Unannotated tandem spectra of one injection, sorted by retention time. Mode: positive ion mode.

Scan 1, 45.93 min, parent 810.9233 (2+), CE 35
ion 308.332: 2 / ion 456.353: 2 / ion 538.233: 2 / ion 555.293: 2 / ion 609.253: 2 / ion 626.379: 1 / ion 666.044: 12 / ion 666.907: 2 / ion 672.133: 1 / ion 680.054: 56 / ion 680.915: 6 / ion 722.646: 13 / ion 723.485: 3 / ion 727.371: 3 / ion 728.086: 4 / ion 736.543: 100 / ion 737.391: 12 / ion 780.617: 2 / ion 787.782: 10 / ion 788.471: 11 / ion 789.309: 1 / ion 793.129: 5 / ion 793.834: 5 / ion 801.503: 4 / ion 994.365: 4 / ion 995.332: 2 / ion 1037.569: 1 / ion 1065.455: 7 / ion 1066.472: 3 / ion 1164.541: 16 / ion 1165.499: 10 / ion 1166.564: 2 / ion 1220.837: 1 / ion 1221.503: 7 / ion 1222.539: 3 / ion 1223.880: 1

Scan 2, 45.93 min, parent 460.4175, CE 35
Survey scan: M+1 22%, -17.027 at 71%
ion 132.961: 12 / ion 144.933: 20 / ion 149.011: 13 / ion 159.068: 34 / ion 171.180: 11 / ion 186.959: 11 / ion 192.944: 10 / ion 203.040: 27 / ion 205.164: 21 / ion 213.183: 26 / ion 229.181: 21 / ion 243.058: 12 / ion 245.196: 53 / ion 269.195: 9 / ion 271.339: 11 / ion 275.231: 17 / ion 282.291: 16 / ion 301.022: 13 / ion 341.025: 27 / ion 352.137: 13 / ion 368.159: 9 / ion 379.192: 42 / ion 390.776: 15 / ion 393.681: 10 / ion 399.750: 10 / ion 402.405: 17 / ion 406.655: 16 / ion 415.190: 45 / ion 416.175: 18 / ion 418.900: 14 / ion 425.433: 100 / ion 434.459: 12 / ion 438.712: 11 / ion 442.537: 60 / ion 443.296: 80 / ion 450.754: 20

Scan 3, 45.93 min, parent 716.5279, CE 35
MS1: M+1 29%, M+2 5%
ion 575.518: 100

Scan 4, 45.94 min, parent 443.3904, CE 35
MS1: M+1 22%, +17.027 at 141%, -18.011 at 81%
ion 165.054: 2 / ion 173.096: 2 / ion 177.183: 3 / ion 178.065: 2 / ion 191.161: 11 / ion 193.247: 5 / ion 207.174: 2 / ion 211.220: 2 / ion 226.994: 3 / ion 229.152: 4 / ion 233.172: 3 / ion 247.008: 7 / ion 257.155: 2 / ion 261.126: 2 / ion 264.090: 1 / ion 275.252: 9 / ion 282.111: 3 / ion 283.310: 5 / ion 298.217: 2 / ion 301.363: 3 / ion 315.090: 4 / ion 316.708: 1 / ion 339.005: 1 / ion 357.054: 3 / ion 361.274: 2 / ion 372.918: 2 / ion 383.468: 3 / ion 392.871: 10 / ion 397.116: 2 / ion 401.272: 2 / ion 407.359: 14 / ion 411.337: 2 / ion 415.328: 3 / ion 419.455: 4 / ion 425.366: 100 / ion 433.848: 6

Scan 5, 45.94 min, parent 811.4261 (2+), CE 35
ion 308.268: 1 / ion 456.298: 1 / ion 538.331: 1 / ion 555.288: 1 / ion 627.439: 1 / ion 658.058: 2 / ion 665.734: 3 / ion 666.430: 12 / ion 667.479: 1 / ion 671.590: 1 / ion 680.413: 55 / ion 681.444: 1 / ion 722.802: 12 / ion 723.427: 5 / ion 728.145: 4 / ion 729.140: 1 / ion 736.909: 100 / ion 737.943: 5 / ion 780.440: 1 / ion 788.301: 12 / ion 788.968: 6 / ion 793.723: 8 / ion 794.725: 1 / ion 802.060: 2 / ion 994.508: 1 / ion 995.397: 3 / ion 1065.372: 2 / ion 1066.521: 7 / ion 1067.450: 2 / ion 1164.477: 4 / ion 1165.502: 14 / ion 1166.506: 6 / ion 1167.570: 1 / ion 1221.511: 3 / ion 1222.536: 6 / ion 1359.551: 1

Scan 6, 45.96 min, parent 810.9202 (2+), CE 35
ion 308.278: 3 / ion 421.251: 2 / ion 439.149: 2 / ion 538.252: 1 / ion 555.199: 1 / ion 609.248: 1 / ion 657.920: 1 / ion 666.119: 13 / ion 667.029: 1 / ion 679.879: 37 / ion 680.500: 23 / ion 681.639: 1 / ion 682.383: 1 / ion 722.785: 13 / ion 727.508: 4 / ion 728.315: 2 / ion 736.532: 100 / ion 737.460: 8 / ion 788.086: 19 / ion 788.945: 2 / ion 792.773: 4 / ion 793.545: 8 / ion 794.661: 1 / ion 801.280: 2 / ion 801.955: 2 / ion 994.411: 3 / ion 995.547: 2 / ion 1065.461: 8 / ion 1066.469: 5 / ion 1164.470: 17 / ion 1165.474: 8 / ion 1166.395: 2 / ion 1221.492: 7 / ion 1222.582: 5 / ion 1223.561: 1 / ion 1359.716: 1

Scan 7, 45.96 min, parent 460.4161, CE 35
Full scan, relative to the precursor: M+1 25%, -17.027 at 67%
ion 135.068: 6 / ion 160.944: 14 / ion 163.115: 11 / ion 167.162: 7 / ion 189.090: 21 / ion 191.150: 19 / ion 193.111: 17 / ion 201.049: 19 / ion 245.280: 29 / ion 248.864: 8 / ion 270.192: 8 / ion 281.045: 6 / ion 287.126: 11 / ion 301.285: 11 / ion 309.241: 24 / ion 339.834: 9 / ion 342.663: 8 / ion 346.663: 19 / ion 371.114: 13 / ion 387.947: 7 / ion 391.983: 7 / ion 397.258: 8 / ion 398.656: 7 / ion 399.719: 10 / ion 401.398: 14 / ion 402.363: 18 / ion 415.087: 11 / ion 416.242: 18 / ion 418.392: 15 / ion 425.443: 43 / ion 429.261: 25 / ion 442.416: 47 / ion 443.213: 100 / ion 443.835: 17 / ion 451.097: 24 / ion 451.784: 21

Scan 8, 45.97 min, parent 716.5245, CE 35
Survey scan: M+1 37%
ion 575.433: 100

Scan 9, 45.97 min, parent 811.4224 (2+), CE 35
ion 308.228: 3 / ion 439.276: 2 / ion 456.337: 1 / ion 533.841: 1 / ion 538.343: 2 / ion 609.211: 1 / ion 665.459: 1 / ion 666.224: 12 / ion 666.963: 4 / ion 671.333: 2 / ion 680.358: 55 / ion 681.417: 4 / ion 723.039: 14 / ion 728.055: 7 / ion 728.976: 1 / ion 736.290: 11 / ion 736.995: 100 / ion 737.980: 6 / ion 788.535: 15 / ion 789.467: 2 / ion 793.154: 4 / ion 794.090: 7 / ion 802.156: 4 / ion 994.429: 1 / ion 995.455: 3 / ion 996.427: 1 / ion 1065.475: 3 / ion 1066.489: 8 / ion 1067.357: 3 / ion 1164.505: 9 / ion 1165.488: 15 / ion 1166.497: 4 / ion 1221.552: 2 / ion 1222.628: 5 / ion 1223.568: 3 / ion 1359.602: 1

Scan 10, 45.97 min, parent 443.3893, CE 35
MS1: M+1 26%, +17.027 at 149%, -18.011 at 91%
ion 147.033: 2 / ion 149.150: 1 / ion 161.114: 5 / ion 163.161: 2 / ion 165.085: 2 / ion 187.225: 6 / ion 190.806: 2 / ion 201.186: 4 / ion 217.243: 4 / ion 241.145: 3 / ion 247.306: 2 / ion 254.990: 2 / ion 256.714: 3 / ion 261.246: 2 / ion 263.187: 1 / ion 269.258: 3 / ion 275.213: 11 / ion 279.195: 1 / ion 281.325: 3 / ion 292.739: 4 / ion 299.253: 2 / ion 301.159: 3 / ion 310.977: 1 / ion 329.937: 2 / ion 337.216: 1 / ion 343.203: 2 / ion 348.127: 2 / ion 351.128: 2 / ion 369.411: 2 / ion 388.234: 1 / ion 399.344: 3 / ion 400.193: 2 / ion 400.807: 1 / ion 407.342: 15 / ion 416.407: 3 / ion 425.389: 100

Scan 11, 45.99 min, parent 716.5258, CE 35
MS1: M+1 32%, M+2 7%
ion 575.483: 100

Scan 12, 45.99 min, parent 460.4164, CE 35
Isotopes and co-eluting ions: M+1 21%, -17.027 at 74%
ion 149.103: 30 / ion 175.190: 8 / ion 177.098: 13 / ion 187.157: 10 / ion 189.145: 24 / ion 191.092: 15 / ion 201.174: 9 / ion 203.174: 12 / ion 227.118: 11 / ion 229.133: 18 / ion 241.114: 14 / ion 255.218: 6 / ion 261.314: 6 / ion 267.200: 10 / ion 267.901: 12 / ion 269.326: 10 / ion 281.979: 8 / ion 287.087: 10 / ion 306.222: 8 / ion 314.306: 10 / ion 330.218: 13 / ion 359.886: 10 / ion 363.205: 10 / ion 378.962: 18 / ion 383.774: 12 / ion 400.152: 7 / ion 404.373: 10 / ion 407.687: 11 / ion 414.003: 15 / ion 419.367: 15 / ion 421.742: 8 / ion 425.466: 99 / ion 442.424: 100 / ion 443.281: 96 / ion 448.735: 7 / ion 451.458: 36

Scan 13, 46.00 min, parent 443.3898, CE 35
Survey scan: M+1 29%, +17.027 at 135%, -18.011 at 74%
ion 135.170: 1 / ion 149.057: 1 / ion 163.176: 1 / ion 183.779: 1 / ion 191.155: 4 / ion 195.211: 2 / ion 213.128: 3 / ion 227.244: 1 / ion 231.279: 3 / ion 255.157: 1 / ion 257.256: 2 / ion 259.136: 1 / ion 271.278: 3 / ion 275.082: 9 / ion 277.223: 2 / ion 287.211: 2 / ion 303.372: 1 / ion 307.169: 2 / ion 316.375: 5 / ion 319.691: 1 / ion 329.952: 1 / ion 331.310: 1 / ion 335.124: 2 / ion 339.384: 2 / ion 345.170: 1 / ion 355.378: 4 / ion 384.377: 1 / ion 385.157: 1 / ion 392.853: 3 / ion 393.733: 1 / ion 407.409: 10 / ion 414.071: 3 / ion 425.352: 100

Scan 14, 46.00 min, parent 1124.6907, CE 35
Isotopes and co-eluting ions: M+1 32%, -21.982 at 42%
ion 864.541: 2 / ion 899.524: 1 / ion 994.491: 2 / ion 995.548: 8 / ion 1038.604: 4 / ion 1062.556: 2 / ion 1065.691: 24 / ion 1066.621: 100 / ion 1067.523: 5 / ion 1096.752: 4 / ion 1105.870: 7 / ion 1106.632: 25 / ion 1107.623: 1

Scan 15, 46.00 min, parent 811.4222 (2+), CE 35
ion 308.125: 3 / ion 421.167: 2 / ion 439.295: 2 / ion 456.222: 3 / ion 538.186: 2 / ion 555.518: 1 / ion 610.248: 2 / ion 658.034: 1 / ion 665.879: 6 / ion 666.573: 15 / ion 680.335: 72 / ion 681.400: 4 / ion 682.352: 2 / ion 722.788: 12 / ion 723.535: 4 / ion 728.636: 4 / ion 736.782: 100 / ion 737.455: 35 / ion 780.219: 4 / ion 788.526: 21 / ion 789.380: 2 / ion 793.834: 16 / ion 802.165: 6 / ion 994.403: 2 / ion 995.398: 5 / ion 1065.384: 4 / ion 1066.403: 9 / ion 1067.433: 2 / ion 1164.496: 9 / ion 1165.528: 24 / ion 1166.537: 9 / ion 1167.768: 2 / ion 1221.413: 3 / ion 1222.529: 9 / ion 1223.469: 2 / ion 1359.503: 3

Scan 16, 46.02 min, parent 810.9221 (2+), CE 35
ion 308.280: 3 / ion 421.276: 2 / ion 439.230: 1 / ion 456.262: 2 / ion 533.635: 1 / ion 538.323: 2 / ion 555.323: 1 / ion 665.868: 10 / ion 666.521: 6 / ion 679.892: 39 / ion 680.505: 20 / ion 722.583: 17 / ion 723.608: 2 / ion 727.648: 3 / ion 728.566: 2 / ion 736.551: 100 / ion 737.392: 11 / ion 780.489: 2 / ion 787.829: 11 / ion 788.553: 11 / ion 792.921: 5 / ion 793.665: 6 / ion 801.616: 4 / ion 994.388: 5 / ion 995.462: 1 / ion 1037.455: 1 / ion 1065.424: 5 / ion 1066.440: 4 / ion 1136.621: 1 / ion 1164.507: 14 / ion 1165.471: 10 / ion 1166.481: 2 / ion 1221.527: 6 / ion 1222.532: 6 / ion 1223.629: 1 / ion 1358.606: 1

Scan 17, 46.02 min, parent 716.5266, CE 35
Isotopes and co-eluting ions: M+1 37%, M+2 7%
ion 575.452: 100

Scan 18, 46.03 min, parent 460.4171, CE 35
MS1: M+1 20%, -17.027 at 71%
ion 152.842: 3 / ion 159.176: 5 / ion 177.212: 21 / ion 184.073: 10 / ion 189.183: 4 / ion 191.237: 31 / ion 203.034: 8 / ion 217.069: 20 / ion 229.276: 10 / ion 231.274: 11 / ion 237.204: 8 / ion 251.890: 11 / ion 252.973: 6 / ion 256.882: 12 / ion 271.233: 7 / ion 277.274: 5 / ion 290.681: 11 / ion 303.283: 11 / ion 324.979: 6 / ion 355.406: 9 / ion 359.246: 8 / ion 369.189: 11 / ion 371.140: 7 / ion 390.129: 10 / ion 400.432: 5 / ion 407.470: 29 / ion 414.229: 3 / ion 415.373: 16 / ion 417.852: 15 / ion 419.297: 5 / ion 425.355: 86 / ion 429.105: 7 / ion 436.691: 4 / ion 442.346: 40 / ion 443.272: 100 / ion 445.511: 5

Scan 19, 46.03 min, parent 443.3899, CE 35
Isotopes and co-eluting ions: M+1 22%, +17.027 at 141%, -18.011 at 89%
ion 135.079: 4 / ion 147.008: 3 / ion 169.157: 4 / ion 173.079: 4 / ion 179.030: 3 / ion 191.225: 7 / ion 200.248: 3 / ion 200.980: 7 / ion 208.860: 3 / ion 229.288: 6 / ion 231.109: 6 / ion 240.264: 3 / ion 246.908: 4 / ion 259.302: 12 / ion 261.307: 5 / ion 271.940: 4 / ion 275.121: 8 / ion 277.085: 4 / ion 283.350: 4 / ion 285.059: 3 / ion 285.732: 4 / ion 297.325: 5 / ion 301.344: 11 / ion 315.214: 4 / ion 317.390: 7 / ion 321.158: 4 / ion 330.972: 4 / ion 357.400: 6 / ion 385.460: 9 / ion 397.880: 8 / ion 400.202: 4 / ion 407.411: 17 / ion 415.350: 5 / ion 425.394: 100 / ion 426.029: 4 / ion 433.680: 8

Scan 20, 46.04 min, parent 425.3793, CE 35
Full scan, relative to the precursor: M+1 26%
ion 121.084: 4 / ion 133.153: 4 / ion 135.162: 5 / ion 145.060: 4 / ion 149.189: 11 / ion 159.071: 13 / ion 163.212: 5 / ion 173.159: 6 / ion 175.189: 10 / ion 187.190: 16 / ion 191.231: 16 / ion 195.117: 8 / ion 203.214: 11 / ion 215.142: 12 / ion 217.244: 31 / ion 227.233: 7 / ion 229.283: 29 / ion 231.189: 25 / ion 233.054: 4 / ion 243.278: 5 / ion 255.267: 8 / ion 257.243: 26 / ion 259.214: 7 / ion 269.228: 10 / ion 271.209: 11 / ion 283.188: 13 / ion 285.254: 18 / ion 287.304: 5 / ion 289.295: 5 / ion 296.968: 7 / ion 299.333: 4 / ion 301.349: 7 / ion 355.270: 8 / ion 369.324: 5 / ion 383.398: 7 / ion 407.402: 100

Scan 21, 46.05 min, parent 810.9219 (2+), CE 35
ion 308.312: 2 / ion 421.354: 2 / ion 439.301: 3 / ion 456.295: 2 / ion 509.351: 1 / ion 538.297: 1 / ion 555.163: 2 / ion 609.300: 1 / ion 626.267: 2 / ion 666.007: 15 / ion 666.954: 2 / ion 671.389: 1 / ion 680.057: 50 / ion 681.049: 4 / ion 722.670: 15 / ion 723.415: 3 / ion 727.687: 3 / ion 728.507: 2 / ion 736.534: 100 / ion 737.425: 13 / ion 788.089: 15 / ion 793.146: 6 / ion 794.089: 4 / ion 801.593: 2 / ion 994.366: 3 / ion 995.338: 4 / ion 1065.501: 7 / ion 1066.499: 4 / ion 1164.424: 18 / ion 1165.531: 10 / ion 1166.518: 4 / ion 1221.490: 8 / ion 1222.482: 6 / ion 1223.591: 1 / ion 1358.328: 1 / ion 1359.182: 1

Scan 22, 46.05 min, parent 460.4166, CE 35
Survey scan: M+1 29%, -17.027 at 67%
ion 137.069: 4 / ion 151.014: 4 / ion 175.133: 6 / ion 176.942: 17 / ion 186.993: 7 / ion 191.202: 18 / ion 195.052: 6 / ion 215.120: 4 / ion 217.197: 7 / ion 239.778: 9 / ion 244.869: 4 / ion 247.009: 11 / ion 255.122: 5 / ion 257.233: 10 / ion 273.226: 12 / ion 285.355: 7 / ion 292.004: 5 / ion 299.292: 5 / ion 308.714: 4 / ion 319.219: 11 / ion 320.172: 4 / ion 324.158: 16 / ion 337.186: 10 / ion 358.161: 4 / ion 364.699: 6 / ion 369.357: 6 / ion 395.074: 7 / ion 402.915: 5 / ion 404.307: 7 / ion 418.380: 9 / ion 425.371: 86 / ion 429.205: 4 / ion 438.954: 5 / ion 443.311: 100 / ion 446.231: 5 / ion 450.664: 5

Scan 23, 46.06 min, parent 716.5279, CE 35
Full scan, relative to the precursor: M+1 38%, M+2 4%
ion 575.460: 100

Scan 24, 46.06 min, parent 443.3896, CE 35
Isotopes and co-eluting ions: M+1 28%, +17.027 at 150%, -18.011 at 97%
ion 153.179: 1 / ion 160.927: 1 / ion 163.153: 2 / ion 179.118: 2 / ion 191.108: 7 / ion 214.172: 2 / ion 227.268: 2 / ion 233.198: 2 / ion 247.304: 3 / ion 254.978: 3 / ion 259.266: 1 / ion 271.823: 2 / ion 275.208: 9 / ion 276.096: 1 / ion 280.190: 1 / ion 283.303: 4 / ion 287.207: 2 / ion 293.023: 2 / ion 299.270: 4 / ion 301.349: 2 / ion 313.312: 4 / ion 325.263: 1 / ion 338.198: 3 / ion 351.426: 2 / ion 355.295: 1 / ion 361.944: 1 / ion 368.280: 1 / ion 369.429: 2 / ion 392.773: 4 / ion 397.367: 3 / ion 399.122: 1 / ion 407.365: 19 / ion 416.128: 4 / ion 422.264: 2 / ion 425.398: 100 / ion 427.285: 1

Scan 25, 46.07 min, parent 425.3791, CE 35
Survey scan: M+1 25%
ion 133.138: 4 / ion 147.146: 5 / ion 159.193: 9 / ion 189.193: 11 / ion 195.122: 8 / ion 201.225: 10 / ion 203.231: 9 / ion 215.211: 14 / ion 217.224: 26 / ion 227.253: 4 / ion 229.184: 29 / ion 241.278: 3 / ion 243.203: 5 / ion 245.182: 6 / ion 247.274: 3 / ion 255.226: 4 / ion 257.314: 18 / ion 259.276: 6 / ion 269.192: 7 / ion 275.244: 3 / ion 283.299: 10 / ion 284.884: 6 / ion 295.305: 3 / ion 296.276: 5 / ion 297.246: 3 / ion 301.161: 3 / ion 315.171: 3 / ion 327.293: 3 / ion 329.298: 5 / ion 337.273: 4 / ion 342.866: 2 / ion 351.338: 3 / ion 355.337: 7 / ion 369.369: 6 / ion 383.432: 7 / ion 407.368: 100

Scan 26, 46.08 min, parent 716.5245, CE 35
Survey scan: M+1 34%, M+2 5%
ion 575.513: 100

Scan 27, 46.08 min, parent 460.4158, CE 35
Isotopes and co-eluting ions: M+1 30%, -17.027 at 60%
ion 145.023: 2 / ion 149.109: 10 / ion 159.118: 5 / ion 177.225: 9 / ion 179.075: 6 / ion 215.176: 3 / ion 217.229: 2 / ion 226.251: 6 / ion 227.267: 8 / ion 231.220: 14 / ion 255.298: 3 / ion 257.207: 5 / ion 259.312: 2 / ion 275.070: 8 / ion 285.079: 8 / ion 305.286: 2 / ion 316.342: 3 / ion 320.277: 9 / ion 321.301: 6 / ion 325.048: 3 / ion 327.265: 4 / ion 347.984: 2 / ion 359.248: 4 / ion 369.197: 10 / ion 372.256: 5 / ion 373.228: 4 / ion 373.867: 5 / ion 383.278: 5 / ion 415.349: 15 / ion 425.403: 66 / ion 432.143: 6 / ion 442.538: 33 / ion 443.225: 100 / ion 444.039: 4 / ion 446.022: 2 / ion 452.006: 22

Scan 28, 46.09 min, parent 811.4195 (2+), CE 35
ion 439.065: 1 / ion 456.269: 2 / ion 666.232: 13 / ion 667.058: 3 / ion 671.039: 1 / ion 680.366: 52 / ion 681.369: 3 / ion 683.139: 1 / ion 722.902: 10 / ion 723.775: 2 / ion 728.026: 6 / ion 736.918: 100 / ion 737.928: 6 / ion 788.612: 23 / ion 789.647: 1 / ion 793.711: 9 / ion 794.542: 2 / ion 801.790: 4 / ion 802.538: 2 / ion 994.447: 3 / ion 995.608: 4 / ion 1065.402: 4 / ion 1066.407: 7 / ion 1164.485: 7 / ion 1165.507: 15 / ion 1166.559: 5 / ion 1221.501: 2 / ion 1222.569: 8 / ion 1223.584: 2 / ion 1359.523: 1

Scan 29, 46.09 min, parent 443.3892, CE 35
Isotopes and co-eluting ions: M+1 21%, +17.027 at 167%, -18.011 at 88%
ion 145.112: 2 / ion 149.181: 11 / ion 175.172: 5 / ion 177.174: 2 / ion 189.092: 2 / ion 191.178: 10 / ion 201.244: 2 / ion 205.235: 2 / ion 215.259: 7 / ion 217.106: 6 / ion 229.212: 11 / ion 231.261: 2 / ion 231.878: 2 / ion 243.079: 9 / ion 246.913: 4 / ion 255.220: 4 / ion 257.088: 2 / ion 259.250: 5 / ion 272.068: 3 / ion 275.062: 21 / ion 285.075: 6 / ion 301.148: 4 / ion 307.289: 3 / ion 312.153: 5 / ion 312.868: 2 / ion 315.361: 8 / ion 316.304: 8 / ion 331.088: 3 / ion 353.270: 5 / ion 357.254: 2 / ion 398.128: 5 / ion 406.362: 2 / ion 407.398: 8 / ion 416.456: 4 / ion 425.308: 100 / ion 434.221: 4

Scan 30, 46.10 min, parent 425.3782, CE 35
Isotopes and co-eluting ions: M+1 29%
ion 123.161: 6 / ion 137.112: 7 / ion 149.088: 12 / ion 159.154: 13 / ion 173.186: 7 / ion 175.139: 10 / ion 187.235: 16 / ion 189.194: 14 / ion 203.246: 13 / ion 205.219: 4 / ion 213.117: 5 / ion 215.264: 20 / ion 217.126: 31 / ion 227.169: 7 / ion 229.216: 32 / ion 233.252: 6 / ion 247.275: 6 / ion 255.061: 4 / ion 257.223: 26 / ion 275.264: 3 / ion 285.295: 22 / ion 287.286: 8 / ion 295.328: 4 / ion 297.287: 9 / ion 301.251: 8 / ion 311.081: 4 / ion 315.306: 7 / ion 329.257: 4 / ion 337.386: 5 / ion 339.255: 5 / ion 351.279: 4 / ion 355.224: 9 / ion 365.368: 5 / ion 369.405: 7 / ion 383.449: 6 / ion 407.371: 100

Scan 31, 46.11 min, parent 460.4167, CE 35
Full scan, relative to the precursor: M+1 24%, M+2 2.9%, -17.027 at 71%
ion 190.989: 16 / ion 195.052: 4 / ion 203.202: 3 / ion 205.222: 3 / ion 215.044: 10 / ion 217.120: 7 / ion 229.192: 4 / ion 231.228: 5 / ion 241.006: 2 / ion 243.293: 3 / ion 252.203: 3 / ion 253.300: 3 / ion 254.128: 2 / ion 257.247: 3 / ion 275.106: 2 / ion 283.249: 4 / ion 285.229: 7 / ion 290.925: 5 / ion 315.042: 7 / ion 316.777: 3 / ion 324.692: 9 / ion 339.679: 5 / ion 347.949: 5 / ion 349.124: 7 / ion 367.706: 2 / ion 373.895: 3 / ion 406.762: 3 / ion 411.028: 2 / ion 415.205: 3 / ion 416.270: 4 / ion 419.249: 3 / ion 425.438: 9 / ion 429.051: 2 / ion 442.536: 36 / ion 443.345: 100 / ion 451.498: 6

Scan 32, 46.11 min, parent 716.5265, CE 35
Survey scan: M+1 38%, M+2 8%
ion 575.410: 100

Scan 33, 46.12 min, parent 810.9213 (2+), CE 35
ion 308.223: 3 / ion 421.347: 1 / ion 439.242: 2 / ion 456.335: 2 / ion 533.248: 1 / ion 538.411: 2 / ion 609.321: 1 / ion 626.342: 1 / ion 657.283: 1 / ion 666.012: 12 / ion 666.839: 2 / ion 680.071: 52 / ion 680.924: 6 / ion 682.038: 1 / ion 713.748: 1 / ion 722.427: 7 / ion 723.083: 7 / ion 727.627: 5 / ion 728.491: 3 / ion 736.503: 100 / ion 737.402: 8 / ion 788.082: 20 / ion 788.961: 3 / ion 793.111: 8 / ion 793.914: 5 / ion 801.976: 3 / ion 994.451: 5 / ion 995.424: 2 / ion 1065.377: 7 / ion 1066.499: 4 / ion 1164.490: 20 / ion 1165.540: 9 / ion 1166.594: 2 / ion 1221.500: 9 / ion 1222.645: 4 / ion 1358.604: 1

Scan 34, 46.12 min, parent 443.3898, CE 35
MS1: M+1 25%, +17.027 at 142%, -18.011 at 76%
ion 134.916: 1 / ion 151.110: 2 / ion 173.132: 4 / ion 176.967: 1 / ion 180.219: 2 / ion 189.176: 5 / ion 190.960: 5 / ion 201.196: 5 / ion 203.069: 3 / ion 207.091: 2 / ion 210.049: 2 / ion 212.996: 3 / ion 215.202: 3 / ion 229.213: 5 / ion 235.161: 2 / ion 261.284: 3 / ion 275.177: 24 / ion 285.705: 2 / ion 293.829: 2 / ion 310.383: 4 / ion 316.147: 4 / ion 317.305: 5 / ion 331.124: 6 / ion 337.117: 3 / ion 339.261: 5 / ion 386.032: 2 / ion 387.449: 3 / ion 391.874: 2 / ion 403.672: 3 / ion 404.376: 1 / ion 413.145: 2 / ion 413.814: 4 / ion 415.176: 4 / ion 415.836: 4 / ion 425.398: 100 / ion 427.712: 3

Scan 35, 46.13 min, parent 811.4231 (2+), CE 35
ion 308.230: 2 / ion 421.316: 2 / ion 439.182: 2 / ion 456.167: 3 / ion 538.333: 2 / ion 539.212: 2 / ion 665.824: 3 / ion 666.517: 13 / ion 672.005: 2 / ion 680.398: 73 / ion 681.380: 3 / ion 682.405: 2 / ion 722.872: 15 / ion 723.536: 7 / ion 727.706: 2 / ion 728.505: 6 / ion 736.764: 100 / ion 737.462: 34 / ion 764.608: 2 / ion 788.539: 29 / ion 793.472: 6 / ion 794.184: 7 / ion 802.200: 4 / ion 994.364: 3 / ion 995.311: 6 / ion 1038.461: 2 / ion 1065.453: 5 / ion 1066.429: 9 / ion 1067.462: 2 / ion 1164.542: 10 / ion 1165.536: 20 / ion 1166.543: 7 / ion 1221.744: 4 / ion 1222.543: 8 / ion 1223.486: 3 / ion 1359.547: 2

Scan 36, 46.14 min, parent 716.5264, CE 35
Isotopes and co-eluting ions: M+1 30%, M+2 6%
ion 575.483: 100

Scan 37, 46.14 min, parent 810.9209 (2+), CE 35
ion 308.312: 2 / ion 396.280: 1 / ion 421.293: 1 / ion 439.231: 2 / ion 456.292: 2 / ion 538.363: 1 / ion 555.257: 1 / ion 582.958: 1 / ion 666.009: 15 / ion 667.009: 2 / ion 671.535: 1 / ion 680.011: 50 / ion 680.909: 5 / ion 722.544: 12 / ion 727.838: 4 / ion 736.582: 100 / ion 737.400: 9 / ion 780.431: 2 / ion 788.025: 23 / ion 788.882: 4 / ion 792.742: 3 / ion 793.572: 7 / ion 794.541: 1 / ion 801.651: 2 / ion 994.442: 4 / ion 995.362: 2 / ion 1065.467: 9 / ion 1066.561: 4 / ion 1136.490: 2 / ion 1164.487: 18 / ion 1165.522: 10 / ion 1166.626: 2 / ion 1221.605: 6 / ion 1222.547: 5 / ion 1358.606: 1 / ion 1359.616: 1

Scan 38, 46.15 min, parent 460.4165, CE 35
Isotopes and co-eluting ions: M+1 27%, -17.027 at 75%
ion 134.946: 2 / ion 147.131: 2 / ion 175.145: 2 / ion 185.107: 1 / ion 187.215: 5 / ion 195.230: 7 / ion 217.032: 8 / ion 218.144: 2 / ion 231.002: 3 / ion 243.211: 3 / ion 267.157: 3 / ion 273.234: 1 / ion 281.705: 6 / ion 283.230: 5 / ion 286.131: 2 / ion 316.158: 1 / ion 317.294: 4 / ion 318.810: 4 / ion 332.123: 5 / ion 337.341: 2 / ion 343.046: 2 / ion 370.223: 3 / ion 392.653: 4 / ion 404.032: 1 / ion 407.405: 7 / ion 414.498: 2 / ion 423.752: 3 / ion 425.339: 28 / ion 428.242: 4 / ion 429.292: 3 / ion 439.892: 2 / ion 442.093: 18 / ion 443.161: 100 / ion 444.186: 3 / ion 446.427: 4 / ion 450.821: 2

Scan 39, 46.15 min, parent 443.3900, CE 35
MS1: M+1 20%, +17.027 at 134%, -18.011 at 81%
ion 134.869: 2 / ion 149.128: 4 / ion 191.169: 11 / ion 207.131: 3 / ion 217.055: 9 / ion 219.062: 3 / ion 231.275: 9 / ion 233.282: 6 / ion 249.074: 2 / ion 255.245: 4 / ion 275.142: 21 / ion 281.166: 5 / ion 303.010: 7 / ion 316.311: 2 / ion 317.333: 3 / ion 331.011: 6 / ion 339.408: 2 / ion 343.304: 3 / ion 350.961: 3 / ion 359.697: 3 / ion 362.374: 4 / ion 367.241: 2 / ion 368.689: 3 / ion 392.671: 7 / ion 396.853: 4 / ion 398.386: 11 / ion 399.721: 2 / ion 403.395: 3 / ion 407.380: 24 / ion 411.096: 3 / ion 413.335: 5 / ion 415.358: 3 / ion 425.297: 100 / ion 427.414: 4 / ion 428.337: 3 / ion 435.061: 2

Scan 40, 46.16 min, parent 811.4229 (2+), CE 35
ion 308.140: 2 / ion 456.297: 1 / ion 457.228: 1 / ion 533.680: 1 / ion 538.225: 1 / ion 666.213: 9 / ion 666.851: 4 / ion 680.407: 48 / ion 681.468: 5 / ion 682.888: 2 / ion 722.790: 9 / ion 723.624: 5 / ion 728.015: 4 / ion 728.918: 1 / ion 736.910: 100 / ion 738.025: 4 / ion 788.509: 18 / ion 793.572: 7 / ion 794.494: 2 / ion 801.922: 3 / ion 994.373: 1 / ion 995.488: 3 / ion 1065.520: 4 / ion 1066.479: 5 / ion 1067.511: 1 / ion 1164.620: 7 / ion 1165.527: 13 / ion 1166.487: 5 / ion 1221.547: 4 / ion 1222.488: 7 / ion 1223.563: 2 / ion 1359.657: 1

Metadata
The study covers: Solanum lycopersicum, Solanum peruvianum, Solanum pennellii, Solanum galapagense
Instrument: LTQ-FT (Thermo Fisher Scientific)
Sample: tissue: fruit; organism: Solanum pimpinellifolium; cultivar: LA1589
Dataset: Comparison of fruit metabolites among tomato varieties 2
